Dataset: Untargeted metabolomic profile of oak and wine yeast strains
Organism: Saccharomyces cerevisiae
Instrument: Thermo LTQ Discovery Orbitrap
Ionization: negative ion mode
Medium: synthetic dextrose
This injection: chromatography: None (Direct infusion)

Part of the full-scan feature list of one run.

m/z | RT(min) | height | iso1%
326.610 | 0.39 | 2.1e5 | -
157.064 | 0.39 | 1.4e5 | -
198.905 | 0.39 | 1.4e5 | -
163.895 | 0.39 | 8.2e4 | -
655.442 | 0.40 | 4.9e5 | -
655.509 | 0.40 | 4.6e5 | -
655.752 | 0.40 | 2.6e5 | -
163.851 | 0.40 | 9.0e4 | -
72.833 | 0.40 | 8.5e4 | -
72.821 | 0.40 | 7.3e4 | -
163.920 | 0.40 | 6.0e4 | -
163.828 | 0.40 | 5.9e4 | -
72.832 | 0.40 | 5.0e4 | -
655.404 | 0.41 | 4.6e5 | -
655.468 | 0.41 | 3.8e5 | -
163.858 | 0.41 | 9.6e4 | -
72.818 | 0.41 | 8.0e4 | -
72.811 | 0.41 | 4.1e4 | -
655.373 | 0.42 | 4.2e5 | -
163.904 | 0.42 | 9.3e4 | -
72.837 | 0.42 | 8.2e4 | -
163.846 | 0.42 | 6.3e4 | -
72.809 | 0.42 | 5.7e4 | -
272.837 | 0.42 | 3.9e4 | -
73.030 | 0.42 | 3.0e4 | -
163.931 | 0.43 | 1.0e5 | -
163.887 | 0.43 | 1.0e5 | -
72.860 | 0.43 | 9.6e4 | -
72.846 | 0.43 | 7.9e4 | -
272.828 | 0.43 | 4.9e4 | -
236.861 | 0.43 | 2.4e5 | -
159.007 | 0.43 | 1.3e5 | -
336.817 | 0.43 | 9.9e4 | -
163.880 | 0.43 | 8.4e4 | -
163.941 | 0.43 | 8.2e4 | -
160.950 | 0.43 | 7.8e4 | -
238.859 | 0.43 | 6.2e4 | -
154.916 | 0.43 | 6.0e4 | -
116.960 | 0.43 | 5.8e4 | -
292.827 | 0.43 | 4.1e4 | -
276.853 | 0.43 | 3.6e4 | -
180.988 | 0.43 | 3.3e4 | -
655.797 | 0.44 | 6.5e5 | -
655.762 | 0.44 | 2.7e5 | -
220.887 | 0.44 | 1.5e5 | -
163.952 | 0.44 | 1.1e5 | -
163.956 | 0.44 | 6.9e4 | -
196.963 | 0.44 | 6.6e4 | -
72.870 | 0.44 | 5.5e4 | -
72.876 | 0.44 | 4.7e4 | -
656.191 | 0.45 | 2.4e5 | -
164.003 | 0.45 | 7.3e4 | -
72.889 | 0.45 | 6.0e4 | -
81.649 | 0.45 | 2.6e4 | -
656.158 | 0.46 | 1.7e5 | -
163.995 | 0.46 | 8.8e4 | -
72.882 | 0.46 | 7.9e4 | -
164.000 | 0.46 | 7.7e4 | -
72.885 | 0.46 | 6.8e4 | -
163.971 | 0.46 | 6.7e4 | -
164.023 | 0.46 | 6.7e4 | -
164.018 | 0.46 | 5.0e4 | -
72.878 | 0.46 | 4.8e4 | -
72.892 | 0.46 | 4.6e4 | -
72.887 | 0.46 | 4.2e4 | -
78.959 | 0.46 | 2.5e4 | -
656.200 | 0.47 | 2.8e5 | -
326.589 | 0.47 | 1.9e5 | -
164.036 | 0.47 | 8.4e4 | -
163.983 | 0.47 | 8.2e4 | -
72.916 | 0.47 | 4.9e4 | -
72.909 | 0.47 | 4.5e4 | -
163.991 | 0.47 | 7.5e4 | -
163.978 | 0.47 | 7.0e4 | -
655.683 | 0.48 | 4.2e5 | -
195.543 | 0.48 | 5.6e4 | -
72.831 | 0.48 | 4.5e4 | -
163.870 | 0.49 | 7.0e4 | -
72.829 | 0.49 | 5.5e4 | -
143.108 | 0.49 | 3.3e4 | -
163.904 | 0.50 | 8.9e4 | -
163.875 | 0.50 | 7.6e4 | -
699.731 | 0.50 | 4.5e4 | -
72.825 | 0.50 | 4.0e4 | -
655.337 | 0.51 | 3.4e5 | -
655.218 | 0.51 | 2.9e5 | -
655.284 | 0.51 | 2.9e5 | -
163.829 | 0.51 | 8.5e4 | -
163.881 | 0.51 | 6.8e4 | -
72.808 | 0.51 | 6.3e4 | -
72.817 | 0.51 | 5.8e4 | -
163.816 | 0.51 | 5.1e4 | -
654.867 | 0.51 | 5.1e4 | -
72.792 | 0.51 | 5.0e4 | -
72.814 | 0.51 | 4.3e4 | -
72.811 | 0.51 | 4.3e4 | -
72.822 | 0.51 | 4.3e4 | -
72.806 | 0.51 | 4.0e4 | -
72.794 | 0.51 | 3.4e4 | -
655.310 | 0.51 | 1.8e5 | -
